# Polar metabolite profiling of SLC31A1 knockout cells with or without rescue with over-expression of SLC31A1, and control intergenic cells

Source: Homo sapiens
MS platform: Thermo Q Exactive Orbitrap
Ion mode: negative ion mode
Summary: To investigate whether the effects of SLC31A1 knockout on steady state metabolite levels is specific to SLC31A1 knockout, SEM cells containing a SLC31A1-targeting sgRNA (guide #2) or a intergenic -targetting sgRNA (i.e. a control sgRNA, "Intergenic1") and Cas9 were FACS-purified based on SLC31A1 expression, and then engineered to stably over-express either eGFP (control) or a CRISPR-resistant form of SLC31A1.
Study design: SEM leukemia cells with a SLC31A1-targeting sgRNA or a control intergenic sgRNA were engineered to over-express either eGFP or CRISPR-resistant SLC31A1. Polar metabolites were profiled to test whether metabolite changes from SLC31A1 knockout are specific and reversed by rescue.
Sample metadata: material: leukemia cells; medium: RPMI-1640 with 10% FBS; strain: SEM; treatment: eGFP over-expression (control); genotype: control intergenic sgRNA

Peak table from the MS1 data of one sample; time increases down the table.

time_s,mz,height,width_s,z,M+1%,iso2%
108,394.025,5.6e5,14,-,-,-
108,289.024,5.6e5,8,-,-,-
108,80.130,4.5e5,9,-,-,-
108,239.067,3.5e5,6,-,-,-
110,506.979,2.1e6,13,-,-,-
110,94.114,3.1e6,11,-,-,-
110,224.002,2.7e6,12,-,-,-
110,226.029,2.5e6,12,-,-,-
110,878.972,2.3e6,9,-,-,-
110,205.160,2.1e6,16,-,-,-
110,832.984,2.0e6,9,1,43,-
110,815.029,2.0e6,11,1,46,-
110,94.112,1.9e6,11,-,-,-
110,289.980,1.7e6,11,-,-,-
110,123.999,1.7e6,16,-,-,-
110,388.061,1.6e6,11,-,-,-
110,764.564,1.5e6,22,-,-,-
110,341.060,1.4e6,11,-,-,-
110,94.753,1.3e6,14,-,-,-
110,105.751,1.3e6,14,-,-,-
110,257.990,1.3e6,13,-,-,-
110,94.226,1.2e6,11,-,-,-
110,241.217,1.1e6,13,-,-,-
110,281.122,1.0e6,9,-,-,-
110,341.179,8.8e5,16,-,-,-
110,379.046,8.3e5,13,-,-,-
110,707.141,8.1e5,9,-,-,-
110,338.107,8.0e5,11,-,-,-
110,311.133,7.9e5,5,-,-,-
110,108.004,7.3e5,13,-,-,-
110,313.148,7.1e5,15,-,-,-
110,80.131,6.9e5,11,-,-,-
110,378.806,6.9e5,6,-,-,-
110,305.975,6.6e5,5,-,-,-
110,334.001,6.3e5,15,-,-,-
110,243.011,6.0e5,6,-,-,-
110,91.740,5.9e5,6,-,-,-
110,321.001,5.5e5,3,-,-,-
111,239.060,2.0e6,11,-,-,-
111,528.273,1.2e6,21,-,-,-
111,227.997,7.2e5,8,-,-,-
112,228.022,3.2e6,13,-,-,-
112,212.002,2.9e6,13,-,-,-
112,185.969,2.2e6,14,-,-,-
112,793.543,1.7e6,30,1,45,-
112,416.947,1.7e6,11,-,-,-
112,363.978,1.5e6,14,-,-,-
112,426.987,1.1e6,10,-,-,-
112,267.106,8.9e5,9,-,-,-
112,293.122,8.7e5,7,-,-,-
112,151.981,8.5e5,14,-,-,-
112,226.002,8.3e5,5,-,-,-
112,844.571,7.6e5,19,-,-,-
112,379.204,7.1e5,13,-,-,-
112,422.769,7.0e5,13,-,-,-
112,299.202,5.7e5,8,-,-,-
112,316.949,5.4e5,6,-,-,-
112,257.176,5.1e5,8,-,-,-
112,261.995,4.7e5,5,-,-,-
112,422.014,4.3e5,8,-,-,-
112,294.117,3.1e5,6,-,-,-
113,309.171,1.8e6,9,-,-,-
113,422.973,2.6e6,9,-,-,-
113,199.170,2.1e6,11,-,-,-
113,216.124,2.0e6,13,-,-,-
113,185.155,1.4e6,11,-,-,-
113,223.028,1.2e6,6,-,-,-
113,244.017,7.4e5,8,-,-,-
113,239.129,7.2e5,8,-,-,-
113,646.986,6.7e5,7,-,-,-
113,311.187,6.2e5,5,-,-,-
113,251.483,6.1e5,10,-,-,-
113,480.310,5.9e5,19,-,-,-
113,640.902,5.5e5,13,-,-,-
113,422.029,5.4e5,13,-,-,-
113,422.761,5.2e5,8,-,-,-
113,583.931,4.8e5,11,-,-,-
113,507.982,4.5e5,7,-,-,-
113,506.290,3.1e5,3,-,-,-
113,526.259,3.0e5,5,-,-,-
114,503.974,1.9e6,9,-,-,-
114,352.981,1.4e6,17,-,-,-
115,822.580,8.9e5,22,-,-,-
115,743.544,8.6e5,21,-,-,-
115,505.970,8.1e5,11,-,-,-
115,332.975,7.2e5,5,-,-,-
115,869.575,6.3e5,14,-,-,-
115,354.102,6.1e5,7,-,-,-
115,699.498,5.9e5,15,-,-,-
115,423.221,5.8e5,5,-,-,-
115,579.936,5.6e5,12,-,-,-
115,275.007,5.3e5,3,-,-,-
115,500.279,5.3e5,11,-,-,-
115,845.575,4.6e5,8,-,-,-
115,269.140,4.6e5,3,-,-,-
115,271.228,4.4e5,5,-,-,-
115,225.928,3.7e5,3,-,-,-
115,240.034,3.6e5,6,-,-,-
115,91.741,3.6e5,6,-,-,-
115,698.559,3.4e5,11,-,-,-
